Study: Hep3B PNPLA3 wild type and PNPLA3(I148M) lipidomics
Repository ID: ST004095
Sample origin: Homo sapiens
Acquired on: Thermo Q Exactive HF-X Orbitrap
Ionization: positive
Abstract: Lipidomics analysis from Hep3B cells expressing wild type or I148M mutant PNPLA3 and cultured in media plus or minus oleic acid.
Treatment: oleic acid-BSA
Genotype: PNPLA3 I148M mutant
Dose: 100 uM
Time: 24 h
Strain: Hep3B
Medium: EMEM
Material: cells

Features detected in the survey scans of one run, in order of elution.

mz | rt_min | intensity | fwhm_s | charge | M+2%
920.8225 | 19.58 | 1.6e6 | 7 | - | -
1451.9906 | 19.58 | 1.5e6 | 9 | - | -
1251.1397 | 19.58 | 1.0e6 | 4 | - | -
891.6837 | 19.59 | 7.7e6 | 5 | 1 | 32
571.4724 | 19.59 | 3.9e6 | 4 | 1 | -
863.2924 | 19.59 | 2.7e6 | 5 | - | -
878.3134 | 19.59 | 2.5e6 | 5 | - | -
888.9731 | 19.59 | 2.4e6 | 5 | - | -
904.6710 | 19.59 | 2.0e6 | 6 | - | -
1754.4467 | 19.59 | 1.6e6 | 4 | 1 | 78
864.2832 | 19.59 | 1.6e6 | 4 | - | -
879.3284 | 19.59 | 1.5e6 | 3 | - | -
1268.1622 | 19.59 | 1.4e6 | 4 | - | -
584.4729 | 19.59 | 1.3e6 | 381 | - | -
438.3786 | 19.59 | 1.0e6 | 49 | - | -
600.5073 | 19.59 | 9.3e5 | 10 | - | -
917.6981 | 19.61 | 6.3e6 | 6 | 1 | 24
1723.4758 | 19.61 | 6.0e6 | 4 | 1 | -
1749.4927 | 19.61 | 5.9e6 | 5 | 1 | -
1697.4599 | 19.61 | 2.1e6 | 4 | 1 | -
938.8136 | 19.61 | 1.9e6 | 4 | 1 | -
1728.4297 | 19.61 | 1.4e6 | 3 | 1 | -
948.8515 | 19.61 | 9.5e5 | 9 | - | -
217.6902 | 19.61 | 8.7e5 | 6 | - | -
1026.8321 | 19.61 | 7.6e5 | 7 | - | -
971.8422 | 19.61 | 7.2e5 | 10 | - | -
217.9356 | 19.61 | 6.7e5 | 3 | - | -
1775.5074 | 19.62 | 5.9e6 | 5 | 1 | 77
952.7975 | 19.62 | 5.6e6 | 10 | 1 | 21
597.4874 | 19.62 | 3.5e6 | 5 | 1 | -
625.5188 | 19.62 | 2.8e6 | 11 | - | -
879.7426 | 19.62 | 2.7e6 | 8 | 1 | -
1001.8241 | 19.62 | 1.8e6 | 12 | - | -
1780.4642 | 19.62 | 1.8e6 | 6 | - | -
958.7859 | 19.62 | 1.6e6 | 5 | - | -
854.7310 | 19.62 | 1.5e6 | 10 | - | -
217.6847 | 19.62 | 8.3e5 | 6 | - | -
927.7406 | 19.64 | 7.7e6 | 6 | - | -
943.7149 | 19.64 | 3.5e6 | 5 | 1 | -
1801.5217 | 19.64 | 3.2e6 | 5 | - | -
651.5350 | 19.64 | 2.4e6 | 6 | - | -
1803.5278 | 19.64 | 2.0e6 | 5 | 1 | -
963.9057 | 19.64 | 1.8e6 | 57 | - | -
1478.0045 | 19.64 | 1.4e6 | 7 | - | -
224.1881 | 19.64 | 1.3e6 | 5 | - | -
1782.4687 | 19.64 | 1.2e6 | 3 | - | -
224.1943 | 19.64 | 1.0e6 | 6 | - | -
639.5819 | 19.64 | 9.5e5 | 29 | - | -
688.5206 | 19.64 | 7.0e5 | 14 | - | -
1673.4595 | 19.65 | 5.8e6 | 5 | 1 | -
1647.4447 | 19.65 | 3.7e6 | 4 | 1 | -
1705.4326 | 19.65 | 2.6e6 | 4 | - | -
702.6506 | 19.65 | 2.5e6 | 129 | - | -
1458.0344 | 19.65 | 1.3e6 | 9 | - | -
905.7576 | 19.65 | 1.2e6 | 3 | - | -
1500.0727 | 19.65 | 1.1e6 | 8 | - | -
1730.4418 | 19.67 | 1.8e6 | 6 | - | -
947.8409 | 19.67 | 1.5e6 | 7 | - | -
600.4679 | 19.67 | 1.3e6 | 314 | - | -
876.7635 | 19.68 | 5.7e6 | 7 | 1 | -
788.2127 | 19.68 | 1.5e6 | 4 | - | -
205.1861 | 19.68 | 1.4e6 | 13 | - | -
496.4220 | 19.68 | 1.3e6 | 13 | - | -
205.4320 | 19.68 | 1.3e6 | 4 | - | -
815.6525 | 19.70 | 3.2e6 | 5 | - | -
821.8146 | 19.70 | 3.2e6 | 4 | - | -
1602.3840 | 19.70 | 2.9e6 | 6 | 1 | 79
214.3484 | 19.70 | 2.2e6 | 12 | - | -
803.7111 | 19.70 | 1.8e6 | 5 | - | -
205.1807 | 19.70 | 1.7e6 | 6 | - | -
205.4368 | 19.70 | 1.2e6 | 5 | - | -
841.6672 | 19.71 | 5.9e6 | 7 | 1 | -
578.5218 | 19.71 | 5.5e6 | 5 | - | -
1545.3978 | 19.71 | 4.9e6 | 4 | 1 | -
1628.3999 | 19.71 | 4.0e6 | 9 | 1 | 65
821.6504 | 19.71 | 3.9e6 | 4 | - | -
862.7827 | 19.71 | 2.1e6 | 6 | - | -
211.6902 | 19.71 | 1.5e6 | 12 | - | -
882.7545 | 19.73 | 7.5e6 | 4 | - | -
1654.4138 | 19.73 | 3.2e6 | 7 | 1 | 106
773.6628 | 19.73 | 2.8e6 | 3 | - | -
813.9041 | 19.73 | 2.7e6 | 6 | - | -
827.6579 | 19.73 | 2.3e6 | 8 | - | -
854.0025 | 19.74 | 3.3e6 | 13 | - | -
996.8016 | 19.74 | 2.7e6 | 4 | - | -
526.4312 | 19.74 | 2.3e6 | 15 | - | -
968.8835 | 19.74 | 2.1e6 | 11 | - | -
855.0193 | 19.74 | 2.0e6 | 12 | - | -
840.5888 | 19.74 | 1.8e6 | 9 | - | -
211.6846 | 19.74 | 1.6e6 | 12 | - | -
211.9357 | 19.74 | 1.4e6 | 10 | - | -
903.7837 | 19.76 | 3.2e6 | 13 | - | -
1681.4342 | 19.76 | 3.0e6 | 11 | 1 | -
211.9408 | 19.76 | 1.3e6 | 8 | - | -
867.6841 | 19.77 | 5.3e6 | 12 | - | -
960.8016 | 19.77 | 3.0e6 | 17 | - | -
853.7164 | 19.77 | 2.9e6 | 13 | - | -
943.7156 | 19.77 | 2.9e6 | 5 | 1 | -
829.7280 | 19.77 | 2.0e6 | 11 | - | -
230.6924 | 19.77 | 1.7e6 | 4 | - | -
623.5033 | 19.79 | 4.1e6 | 6 | 1 | -
1827.5386 | 19.79 | 3.4e6 | 4 | 1 | -
888.7976 | 19.79 | 2.0e6 | 10 | - | -
1777.5196 | 19.80 | 7.2e6 | 5 | 1 | 64
1801.5242 | 19.80 | 3.8e6 | 5 | 1 | -
1756.4637 | 19.80 | 1.7e6 | 4 | 1 | -
901.7255 | 19.82 | 6.9e6 | 6 | 1 | -
597.4874 | 19.82 | 3.6e6 | 5 | - | -
879.7352 | 19.82 | 3.5e6 | 10 | 1 | -
1680.4277 | 19.82 | 3.2e6 | 11 | - | -
917.6987 | 19.82 | 2.9e6 | 3 | - | -
1251.1408 | 19.82 | 2.7e6 | 5 | - | -
1706.4433 | 19.82 | 2.6e6 | 9 | 1 | -
868.6869 | 19.83 | 3.5e6 | 13 | - | -
839.5960 | 19.83 | 2.9e6 | 14 | - | -
1267.1603 | 19.83 | 1.9e6 | 5 | - | -
1732.4586 | 19.83 | 1.9e6 | 8 | - | -
875.7097 | 19.83 | 1.5e6 | 4 | - | -
339.2893 | 19.83 | 1.4e6 | 13 | - | -
684.6112 | 19.84 | 2.5e6 | 121 | - | -
600.4676 | 19.84 | 1.2e6 | 9 | - | -
946.8414 | 19.86 | 3.3e6 | 6 | 1 | -
552.5066 | 19.86 | 1.8e6 | 6 | - | -
1637.4601 | 19.86 | 1.8e6 | 5 | - | -
664.4574 | 19.86 | 1.1e6 | 4 | - | -
782.7226 | 19.88 | 8.2e6 | 5 | - | -
893.6999 | 19.88 | 5.3e6 | 7 | 1 | -
902.7821 | 19.88 | 4.3e6 | 13 | - | -
985.8804 | 19.88 | 3.1e6 | 97 | - | -
920.8261 | 19.88 | 2.4e6 | 5 | - | -
865.2821 | 19.88 | 2.2e6 | 9 | - | -
880.3559 | 19.88 | 2.2e6 | 7 | - | -
1733.4644 | 19.88 | 1.9e6 | 5 | - | -
799.6793 | 19.88 | 1.8e6 | 4 | - | -
866.2726 | 19.88 | 1.5e6 | 6 | - | -
784.7287 | 19.88 | 1.4e6 | 5 | - | -
218.4393 | 19.88 | 8.3e5 | 4 | - | -
745.6564 | 19.89 | 6.1e6 | 6 | - | -
928.7939 | 19.89 | 4.3e6 | 8 | 1 | -
855.7430 | 19.89 | 2.9e6 | 10 | 1 | -
986.8171 | 19.89 | 2.4e6 | 5 | 1 | -
889.7253 | 19.89 | 1.5e6 | 3 | - | -
496.4204 | 19.89 | 9.7e5 | 5 | - | -
628.4996 | 19.89 | 9.3e5 | 5 | - | -
1754.5244 | 19.91 | 6.6e6 | 5 | 1 | -
919.7128 | 19.91 | 3.7e6 | 6 | 1 | -
888.7621 | 19.91 | 3.6e6 | 4 | 1 | -
954.8117 | 19.91 | 3.0e6 | 13 | 1 | -
627.5346 | 19.91 | 2.9e6 | 5 | - | -
1730.5137 | 19.91 | 2.1e6 | 8 | - | -
890.9606 | 19.91 | 1.8e6 | 3 | - | -
1423.0375 | 19.91 | 1.7e6 | 13 | 1 | -
729.6569 | 19.91 | 1.7e6 | 19 | - | -
419.3154 | 19.91 | 8.8e5 | 3 | - | -
1449.0516 | 19.92 | 6.3e6 | 14 | 1 | 43
1459.0476 | 19.92 | 2.4e6 | 13 | - | -
599.5030 | 19.93 | 8.0e6 | 6 | 1 | -
969.7293 | 19.95 | 7.7e6 | 5 | 1 | 40
1004.8264 | 19.95 | 5.6e6 | 6 | 1 | -
940.3121 | 19.95 | 4.0e6 | 7 | - | -
957.4066 | 19.95 | 3.9e6 | 7 | - | -
953.8144 | 19.95 | 3.2e6 | 6 | - | -
990.8442 | 19.95 | 3.1e6 | 5 | - | -
237.1954 | 19.95 | 2.9e6 | 5 | - | -
941.3009 | 19.95 | 2.7e6 | 4 | - | -
237.4530 | 19.95 | 2.0e6 | 5 | - | -
989.8318 | 19.95 | 1.6e6 | 13 | - | -
931.7737 | 19.97 | 5.0e6 | 5 | 1 | -
237.2026 | 19.97 | 2.1e6 | 5 | - | -
313.3211 | 19.97 | 1.6e6 | 227 | - | -
438.3790 | 19.97 | 1.3e6 | 13 | - | -
1765.5255 | 19.98 | 7.2e6 | 6 | 1 | 97
563.5032 | 19.98 | 6.1e6 | 7 | 1 | -
1791.5387 | 19.98 | 4.6e6 | 6 | 1 | 100
905.7547 | 19.98 | 4.3e6 | 10 | 1 | -
589.5186 | 19.98 | 4.1e6 | 9 | 1 | -
978.8146 | 19.98 | 3.2e6 | 10 | 1 | -
931.0361 | 19.98 | 2.5e6 | 5 | - | -
570.4574 | 19.98 | 2.0e6 | 25 | - | -
813.6926 | 19.98 | 1.9e6 | 6 | 1 | -
230.6920 | 19.98 | 1.5e6 | 5 | - | -
663.6398 | 19.98 | 1.1e6 | 7 | - | -
1827.5402 | 20.00 | 7.8e6 | 5 | 1 | -
1777.5228 | 20.00 | 6.6e6 | 7 | 1 | -
535.4719 | 20.00 | 6.4e6 | 7 | 1 | -
1739.5062 | 20.00 | 6.4e6 | 7 | 1 | 97
561.4876 | 20.00 | 6.4e6 | 8 | 1 | -
623.5028 | 20.00 | 4.9e6 | 5 | 1 | -
1713.4927 | 20.00 | 4.2e6 | 5 | 1 | 105
943.7138 | 20.00 | 4.2e6 | 5 | 1 | -
1625.4619 | 20.00 | 2.6e6 | 4 | - | -
509.4566 | 20.00 | 1.9e6 | 8 | - | -
901.7262 | 20.01 | 4.5e6 | 5 | 1 | -
1802.5234 | 20.01 | 3.6e6 | 4 | - | -
687.6305 | 20.01 | 2.9e6 | 118 | - | -
1751.5050 | 20.01 | 2.7e6 | 4 | 1 | -
917.6989 | 20.01 | 2.3e6 | 5 | - | -
1679.4987 | 20.01 | 2.1e6 | 4 | - | -
551.5030 | 20.03 | 4.8e6 | 7 | 1 | -
839.7098 | 20.03 | 4.5e6 | 11 | 1 | -
